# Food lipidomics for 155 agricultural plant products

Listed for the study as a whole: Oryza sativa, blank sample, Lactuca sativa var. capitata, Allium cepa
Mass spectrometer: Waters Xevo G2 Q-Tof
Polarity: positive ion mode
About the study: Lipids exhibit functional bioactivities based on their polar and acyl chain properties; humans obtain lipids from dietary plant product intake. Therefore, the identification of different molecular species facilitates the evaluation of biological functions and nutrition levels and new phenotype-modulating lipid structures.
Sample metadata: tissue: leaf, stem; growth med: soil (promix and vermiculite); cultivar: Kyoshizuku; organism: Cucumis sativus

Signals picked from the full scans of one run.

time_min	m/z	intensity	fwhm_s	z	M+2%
1.95	255.231	3.4e2	2	-	-
1.95	615.399	1.4e3	4	-	-
1.95	1018.598	9.4e2	3	-	-
1.95	319.279	3.7e2	2	-	-
1.95	128.110	3.7e2	2	-	-
1.95	712.494	4.1e2	2	-	-
1.96	616.415	8.5e2	4	-	-
1.96	676.457	6.1e2	4	-	-
1.97	617.418	7.4e2	2	-	-
1.97	436.282	3.5e2	2	-	-
1.98	289.276	4.0e2	5	-	-
1.99	188.961	9.8e2	5	-	-
1.99	617.433	4.7e2	8	-	-
1.99	459.173	3.5e2	7	-	-
2.00	376.266	1.5e3	6	-	-
2.00	1037.079	1.5e3	5	1	-
2.00	1032.584	6.8e2	4	-	-
2.00	392.276	6.3e2	6	-	-
2.00	391.223	5.3e2	5	-	-
2.00	581.397	4.6e2	7	-	-
2.00	461.161	4.4e2	6	-	-
2.00	263.239	4.1e2	5	-	-
2.00	385.324	3.7e2	6	-	-
2.01	1082.871	1.7e3	5	3	-
2.01	1088.886	1.0e3	5	-	-
2.01	274.160	8.2e2	5	-	-
2.01	227.128	5.5e2	5	-	-
2.01	1089.210	5.4e2	5	-	-
2.01	1036.316	3.9e2	6	-	-
2.01	497.334	3.8e2	5	-	-
2.01	629.456	3.6e2	8	-	-
2.01	1382.775	3.6e2	5	-	-
2.04	702.471	1.6e3	5	-	-
2.04	149.023	5.2e2	5	-	-
2.04	207.163	4.5e2	8	-	-
2.04	279.232	4.0e2	7	-	-
2.04	687.465	3.4e2	5	-	-
2.05	691.405	9.6e2	5	-	-
2.05	1022.324	9.4e2	5	1	-
2.05	346.333	6.6e2	5	-	-
2.05	703.464	6.5e2	4	-	-
2.05	1026.333	1.1e3	5	-	-
2.05	687.450	6.5e2	5	-	-
2.05	688.478	4.4e2	4	-	-
2.05	630.447	3.6e2	4	-	-
2.06	675.445	4.6e2	3	-	-
2.06	647.461	3.9e2	2	-	-
2.07	583.417	9.6e2	8	-	-
2.07	603.426	9.2e2	3	-	-
2.07	1083.525	7.4e2	4	-	-
2.07	114.093	4.7e2	3	-	-
2.07	1027.085	4.5e2	4	-	-
2.08	171.152	7.1e2	8	-	-
2.09	674.442	4.2e2	6	-	-
2.09	812.506	1.2e3	5	-	-
2.09	888.538	5.6e2	4	-	-
2.09	633.394	4.3e2	4	-	-
2.09	692.399	4.0e2	4	-	-
2.09	822.549	3.9e2	1	-	-
2.10	147.931	1.0e3	9	-	-
2.10	617.409	8.9e2	2	-	-
2.10	646.451	7.7e2	4	-	-
2.10	478.361	6.2e2	3	-	-
2.10	630.422	5.9e2	4	-	-
2.10	279.160	3.9e2	6	-	-
2.10	391.284	3.4e2	2	-	-
2.10	718.458	1.3e3	3	1	-
2.10	813.494	9.2e2	3	-	-
2.10	690.504	5.4e2	8	-	-
2.10	610.202	4.7e2	2	-	-
2.10	190.959	1.1e3	13	-	-
2.10	584.392	8.2e2	3	-	-
2.10	255.232	4.5e2	9	-	-
2.10	846.498	3.7e2	3	-	-
2.11	600.409	1.3e3	11	-	-
2.11	259.208	1.2e3	5	-	-
2.11	171.148	7.6e2	10	-	-
2.12	199.168	5.9e2	4	-	-
2.14	1034.070	1.3e3	5	2	-
2.14	700.455	1.0e3	7	-	-
2.14	1032.601	8.0e2	7	-	-
2.14	771.465	6.0e2	6	-	-
2.14	1377.766	5.3e2	4	-	-
2.14	771.508	5.2e2	9	-	-
2.14	719.449	3.7e2	7	-	-
2.16	149.932	1.1e3	17	-	-
2.16	1377.100	8.0e2	4	1	-
2.16	1377.434	7.7e2	6	-	-
2.16	149.027	6.1e2	5	-	-
2.16	285.214	5.1e2	7	-	-
2.16	882.594	3.6e2	6	-	-
2.16	870.557	3.6e2	6	-	-
2.17	841.547	1.6e3	7	1	-
2.17	845.503	1.5e3	6	1	-
2.17	1032.323	8.1e2	5	-	-
2.17	829.516	8.0e2	7	-	-
2.17	787.490	7.6e2	8	-	-
2.17	772.495	7.2e2	5	-	-
2.17	625.429	7.2e2	6	-	-
2.17	788.510	6.0e2	9	-	-
2.17	827.495	5.9e2	6	-	-
2.17	615.396	4.2e2	7	-	-
2.17	660.470	4.1e2	5	-	-
2.17	658.395	3.5e2	7	-	-
2.19	512.333	1.5e3	3	-	-
2.19	861.491	1.4e3	7	-	-
2.19	184.073	7.1e2	3	-	-
2.19	625.455	4.5e2	7	-	-
2.19	1079.211	4.3e2	3	-	-
2.19	312.361	4.2e2	5	-	-
2.19	839.512	4.0e2	6	-	-
2.20	633.406	1.1e3	11	-	-
2.20	1078.886	5.6e2	4	-	-
2.20	843.478	5.4e2	7	-	-
2.20	513.344	3.4e2	4	-	-
2.22	718.461	3.8e2	4	-	-
2.22	589.375	3.4e2	4	-	-
2.22	393.271	6.7e2	7	-	-
2.23	846.504	3.5e2	2	-	-
2.24	179.073	5.6e2	4	-	-
2.24	643.476	3.6e2	7	-	-
2.25	603.434	7.6e2	5	-	-
2.25	650.427	5.9e2	5	-	-
2.26	632.405	3.7e2	5	-	-
2.27	438.789	4.2e2	2	-	-
2.28	199.172	7.1e2	6	-	-
2.28	812.524	6.5e2	6	-	-
2.29	245.227	1.5e3	4	-	-
2.29	171.151	7.5e2	4	-	-
2.29	857.551	6.2e2	4	-	-
2.29	616.406	5.5e2	8	-	-
2.31	332.274	8.3e2	4	-	-
2.31	986.600	5.3e2	9	-	-
2.31	169.133	5.1e2	6	-	-
2.31	987.618	4.3e2	5	-	-
2.31	620.451	3.7e2	5	-	-
2.31	845.514	3.5e2	6	-	-
2.33	660.479	8.3e2	6	-	-
2.33	317.259	7.6e2	5	-	-
2.33	812.509	7.1e2	9	1	62
2.33	190.963	1.3e3	4	-	-
2.33	856.543	9.4e2	4	-	-
2.33	128.110	4.0e2	3	-	-
2.33	207.161	3.6e2	8	-	-
2.34	690.500	6.0e2	6	-	-
2.34	650.445	3.6e2	3	-	-
2.35	731.440	1.2e3	3	1	-
2.35	1083.543	9.0e2	4	-	-
2.35	840.548	4.4e2	5	-	-
2.35	1084.218	4.1e2	7	-	-
2.35	661.493	3.4e2	6	-	-
2.36	629.454	8.0e2	4	-	-
2.36	838.518	6.1e2	5	-	-
2.36	727.463	5.3e2	4	-	-
2.37	1082.877	6.8e2	5	-	-
2.37	872.747	6.8e2	2	-	-
2.37	986.620	6.2e2	5	-	-
2.37	755.445	5.9e2	6	-	-
2.37	1002.586	5.0e2	3	1	-
2.38	873.231	7.1e2	2	-	-
2.38	991.575	5.8e2	5	-	-
2.38	620.421	5.4e2	10	-	-
2.38	688.477	5.2e2	5	-	-
2.38	872.990	4.9e2	3	-	-
2.38	773.475	4.2e2	4	-	-
2.38	129.104	3.6e2	3	-	-
2.39	603.436	8.9e2	4	-	-
2.39	199.169	5.8e2	6	-	-
2.39	615.394	4.7e2	6	-	-
2.39	703.472	4.6e2	4	-	-
2.40	559.398	8.0e2	5	-	-
2.40	257.263	4.8e2	4	-	-
2.40	829.506	3.8e2	8	-	-
2.40	227.198	3.6e2	9	-	-
2.40	580.402	1.1e3	5	1	-
2.40	743.437	9.2e2	3	-	-
2.40	1083.212	8.9e2	6	-	-
2.40	810.510	4.3e2	2	-	-
2.42	738.474	1.4e3	5	-	-
2.42	721.445	8.6e2	6	-	-
2.42	609.419	6.3e2	3	-	-
2.42	149.024	5.2e2	14	-	-
2.43	525.361	4.9e2	5	-	-
2.43	722.464	4.5e2	6	-	-
2.45	188.960	8.1e2	35	-	-
2.45	623.422	6.9e2	6	-	-
2.45	586.434	6.2e2	6	-	-
2.46	681.495	7.3e2	5	-	-
2.46	170.124	6.7e2	9	-	-
2.46	169.132	6.4e2	29	-	-
2.48	188.957	9.7e2	13	-	-
2.48	271.271	7.4e2	3	-	-
2.48	582.411	3.5e2	6	-	-
2.49	639.434	8.4e2	6	-	-
2.49	219.169	5.0e2	5	-	-
2.49	690.500	3.8e2	10	-	-
2.51	696.485	1.4e3	3	-	-
2.52	586.409	9.6e2	9	-	-
2.52	806.526	6.1e2	9	-	-
2.52	791.535	5.5e2	7	-	-
2.52	128.104	5.0e2	13	-	-
2.52	605.423	4.8e2	11	-	-
2.55	190.958	8.6e2	59	-	-
2.55	547.390	7.8e2	9	-	-
2.55	679.475	7.2e2	10	-	-
2.55	714.493	4.3e2	15	-	-
2.55	838.566	4.1e2	9	-	-
2.55	750.467	3.5e2	7	-	-
2.58	841.547	1.6e3	10	-	-
2.58	825.549	1.5e3	12	-	-
2.58	283.197	9.1e2	13	-	-
2.58	802.510	8.0e2	6	-	-
2.58	659.477	7.9e2	11	-	-
2.58	690.511	6.7e2	9	-	-
2.58	712.482	4.9e2	9	-	-
2.58	233.154	4.7e2	13	-	-
2.58	660.469	4.7e2	25	-	-
2.58	235.163	4.2e2	8	-	-
2.58	301.214	3.8e2	7	-	-
2.60	1077.548	1.5e3	10	3	-
2.60	581.395	1.3e3	8	1	-
2.60	678.467	9.9e2	8	-	-
2.60	645.413	9.0e2	7	-	-
2.60	1078.890	8.7e2	4	-	-
2.60	688.512	6.8e2	11	-	-
2.60	582.408	6.8e2	7	-	-
2.62	339.290	1.4e3	6	-	-
2.64	778.501	1.7e3	8	-	-
2.64	409.771	1.5e3	9	-	-
2.64	828.532	1.2e3	8	-	-
2.64	836.538	5.0e2	13	-	-
2.64	894.550	4.1e2	5	-	-
2.67	779.518	8.4e2	6	-	-
2.67	271.273	6.2e2	9	-	-
2.67	643.468	4.6e2	26	-	-
2.67	784.526	4.2e2	10	-	-
2.67	207.167	3.9e2	9	-	-
2.69	399.261	5.0e2	8	-	-
2.71	301.221	1.2e3	4	-	-
2.71	991.545	1.0e3	8	-	-
2.71	171.148	6.9e2	26	-	-
2.71	175.150	5.5e2	9	-	-
2.71	391.285	4.6e2	14	-	-
2.73	733.465	1.7e3	5	-	-
2.73	209.155	8.0e2	9	-	-
2.73	612.474	7.0e2	7	-	-
2.73	375.272	5.9e2	5	-	-
2.73	774.539	5.7e2	7	-	-
2.73	193.158	4.3e2	11	-	-
2.75	968.613	9.8e2	5	-	-
2.75	796.542	4.9e2	6	-	-
2.77	170.129	8.0e2	59	-	-
2.77	301.214	6.2e2	6	-	-
2.77	581.401	4.0e2	7	-	-
2.79	566.383	9.6e2	11	-	-
2.81	900.598	9.9e2	7	-	-
2.81	328.320	8.5e2	18	-	-
2.81	616.404	8.1e2	7	-	-
2.81	128.108	7.9e2	13	-	-
2.81	792.506	7.2e2	11	1	-
2.81	199.174	6.0e2	12	-	-
2.82	858.558	6.5e2	5	-	-
2.82	601.611	6.4e2	8	-	-
2.82	169.138	5.1e2	11	-	-
2.82	835.548	4.6e2	22	-	-
2.85	779.501	3.6e2	6	-	-
2.87	228.196	1.6e3	11	-	-
2.87	423.785	1.5e3	10	2	-
2.87	846.577	6.9e2	8	-	-
2.89	841.542	1.2e3	7	-	-
2.89	882.587	1.0e3	12	-	-
2.89	188.958	7.8e2	27	-	-
2.89	349.272	5.2e2	13	-	-
2.93	683.523	1.3e3	11	-	-
2.93	568.427	6.4e2	13	-	-
2.93	142.028	5.2e2	11	-	-
2.93	866.567	4.8e2	11	-	-
2.96	818.560	1.6e3	8	-	-
2.96	864.567	7.6e2	13	-	-
2.96	815.498	7.2e2	11	-	-
2.96	846.563	7.0e2	18	-	-
2.96	815.561	5.1e2	6	-	-
2.96	819.553	4.9e2	14	-	-
2.99	341.302	9.9e2	9	-	-
2.99	779.514	8.5e2	9	-	-
2.99	798.532	8.0e2	10	-	-
2.99	610.459	7.6e2	6	-	-
2.99	867.581	6.8e2	14	-	-
3.03	663.505	7.4e2	11	-	-
3.03	602.333	4.5e2	16	-	-
3.05	429.797	9.2e2	12	-	-
3.05	171.148	7.9e2	30	-	-
3.05	699.505	5.6e2	15	-	-
3.05	617.426	5.1e2	12	-	-
3.05	419.279	4.5e2	8	-	-
3.06	411.778	1.7e3	20	1	99
3.06	800.551	1.4e3	3	-	-
3.06	801.565	3.7e2	16	-	-
3.08	778.512	1.5e3	16	-	-
3.08	351.271	1.0e3	7	-	-
3.08	845.578	9.1e2	8	-	-
3.08	191.076	5.6e2	6	-	-
3.08	128.111	3.8e2	12	-	-
3.08	863.589	3.8e2	5	-	-
3.12	770.533	1.3e3	13	1	-
3.12	436.345	1.1e3	6	-	-
3.12	111.093	3.4e2	34	-	-
3.15	335.260	1.2e3	16	-	-
3.15	813.545	1.0e3	15	-	-
3.15	792.537	8.5e2	11	-	-
3.15	878.586	7.3e2	14	-	-
3.15	790.498	6.3e2	21	-	-
3.15	714.511	5.6e2	23	-	-
3.15	129.104	4.1e2	24	-	-
3.19	712.467	8.1e2	8	-	-
3.19	842.576	7.9e2	15	-	-
3.19	753.501	6.2e2	16	-	-
3.22	820.515	6.8e2	9	-	-
3.22	853.626	6.6e2	18	-	-
3.22	163.112	4.4e2	19	-	-
3.26	796.539	1.4e3	12	-	-
3.26	794.543	1.3e3	10	-	-
3.26	435.807	1.2e3	19	-	-
3.26	331.773	1.1e3	8	-	-
3.26	170.125	8.7e2	12	-	-
3.26	842.588	6.8e2	12	-	-
3.26	714.493	6.4e2	16	-	-
3.26	819.568	6.3e2	16	-	-
3.26	169.134	6.3e2	28	-	-
3.26	713.494	4.3e2	16	-	-
3.30	601.430	1.7e3	12	-	-
3.30	597.413	1.6e3	12	-	-
3.30	688.493	1.3e3	14	-	-
3.30	783.511	1.1e3	16	-	-
3.30	426.296	7.5e2	22	-	-
3.33	811.568	1.4e3	16	-	-
3.33	689.499	1.1e3	20	-	-
3.33	774.566	7.1e2	14	-	-
3.33	128.106	4.5e2	22	-	-
3.35	841.549	1.3e3	14	-	-
3.35	799.561	1.0e3	16	-	-
3.35	149.932	9.1e2	45	-	-
3.35	816.550	7.3e2	22	-	-
3.35	611.457	6.9e2	16	-	-
3.35	778.540	6.6e2	14	-	-
3.42	601.422	1.1e3	12	-	-
3.42	800.580	5.2e2	8	-	-
3.42	817.569	4.1e2	16	-	-
3.46	190.956	8.3e2	20	-	-
3.46	776.517	5.2e2	12	-	-
3.49	786.573	1.2e3	20	-	-
3.49	741.510	9.1e2	8	-	-
3.56	821.555	9.6e2	17	-	-
3.63	810.543	1.7e3	11	-	-
3.63	1509.043	6.7e2	17	-	-
3.71	1471.029	7.5e2	17	-	-
3.71	786.510	6.1e2	22	-	-
3.74	425.799	1.3e3	13	-	-
3.74	850.588	1.1e3	37	-	-
3.85	1520.037	1.1e3	20	-	-
3.89	849.581	1.3e3	9	-	-
3.89	1451.014	7.7e2	15	-	-
3.92	850.602	6.9e2	20	-	-
3.92	1562.079	6.0e2	11	-	-
3.96	1529.039	1.2e3	17	1	-
4.03	1485.072	1.1e3	13	-	-
4.10	1419.034	1.2e3	18	-	-
4.14	911.660	1.7e3	26	1	-
4.18	1487.081	1.7e3	9	1	-
4.18	1521.094	1.5e3	19	-	-
4.18	1483.104	1.1e3	15	-	-
4.18	551.432	7.9e2	13	-	-
4.18	392.286	4.3e2	31	-	-
4.21	759.711	1.7e3	13	-	-
4.21	758.773	1.1e3	15	-	-
4.21	759.790	9.0e2	19	-	-
4.25	689.493	1.5e3	26	-	-
4.25	904.553	1.2e3	30	-	-
4.25	800.587	1.0e3	17	-	-
4.25	1563.129	9.4e2	17	1	-
4.28	603.535	1.6e3	17	-	-
4.28	1502.068	1.3e3	10	-	-
4.28	748.589	1.3e3	13	-	-
4.32	806.580	1.1e3	15	-	-
4.32	785.415	1.0e3	17	-	-
4.35	1494.069	1.7e3	9	-	-
4.35	1493.036	8.4e2	17	-	-
4.35	1499.113	8.0e2	20	-	-
4.35	1567.140	5.5e2	15	-	-
4.39	605.537	1.3e3	7	-	-
4.39	828.593	5.6e2	18	-	-
4.43	171.148	1.0e3	10	-	-
4.46	606.506	1.5e3	10	-	-
4.46	816.553	4.8e2	22	-	-
4.46	969.579	3.6e2	12	-	-
4.50	149.934	6.9e2	22	-	-
4.50	904.527	4.0e2	24	-	-
4.53	553.434	1.3e3	21	-	-
4.53	879.669	1.1e3	14	-	-
4.53	763.611	1.1e3	16	-	-
